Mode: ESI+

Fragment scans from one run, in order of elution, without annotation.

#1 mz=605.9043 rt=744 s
strong (>30%): 200.953 265.967 327.230
medium (5-30%): 129.987 158.969 180.988 197.975 226.952 249.143 253.135 256.264 307.148 336.926 337.939 479.498 525.928 574.317 603.405

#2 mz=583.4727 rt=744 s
strong (>30%): 218.923 226.954 301.212 305.248 327.230 583.473
medium (5-30%): 135.009 158.964 159.126 227.960 243.949 255.226 264.096 308.147 328.235 331.900 422.888 581.277

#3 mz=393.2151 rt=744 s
strong (>30%): 279.157 326.146 349.241 393.213
medium (5-30%): 178.988 209.083 276.308 281.072 390.356

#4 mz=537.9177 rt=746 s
strong (>30%): 129.992 197.977 200.956
medium (5-30%): 133.099 137.058 158.962 159.110 159.128 175.148 181.106 197.132 198.961 211.154 225.162 226.953 247.246 282.320 536.320

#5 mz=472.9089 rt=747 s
strong (>30%): 90.979 129.994 135.006 138.069 158.966 200.955 204.114 209.074 226.955 227.026 244.898 271.119 301.230 361.142 371.123 380.890 471.333
medium (5-30%): 265.966

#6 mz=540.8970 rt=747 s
strong (>30%): 200.953 538.594
medium (5-30%): 122.108 135.003 158.971 159.970 202.995 226.950 254.915 270.976 282.312 368.918 409.264 484.382 499.465 520.616 538.355 538.663

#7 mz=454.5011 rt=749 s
strong (>30%): 436.496 454.502
medium (5-30%): 140.151 144.932 158.968 226.253 230.249 249.187 254.283 255.306 286.315 301.144 321.130 330.368 338.935 341.118 346.128 413.325

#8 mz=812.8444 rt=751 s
strong (>30%): 150.129
medium (5-30%): 151.132 158.966 200.963 226.954 267.962 362.922 405.084 430.922 469.927 472.908 474.943 537.916 540.894 608.879 610.513 771.521 809.585

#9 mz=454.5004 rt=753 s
strong (>30%): 454.503
medium (5-30%): 162.943 184.069 185.986 187.032 198.234 202.216 208.947 213.151 226.125 226.254 226.951 254.277 276.940 282.341 283.185 413.276 436.502

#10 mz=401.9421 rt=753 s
strong (>30%): 129.990
medium (5-30%): 95.085 109.098 110.103 118.041 136.114 149.138 150.126 158.966 222.192 230.062 243.225 266.989 369.368 369.379 399.308 400.206 400.236

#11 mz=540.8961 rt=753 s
strong (>30%): 135.005 197.977 200.955 226.958
medium (5-30%): 129.988 158.966 202.975 202.994 216.919 223.097 241.061 256.270 265.959 336.919 339.154 483.542 521.587 538.599

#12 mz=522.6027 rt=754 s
strong (>30%): 522.601
medium (5-30%): 195.097 203.997 226.947 242.286 242.884 249.916 302.153 316.195 320.966 338.924 390.242 454.491 456.317 464.542 465.529 519.340 519.408
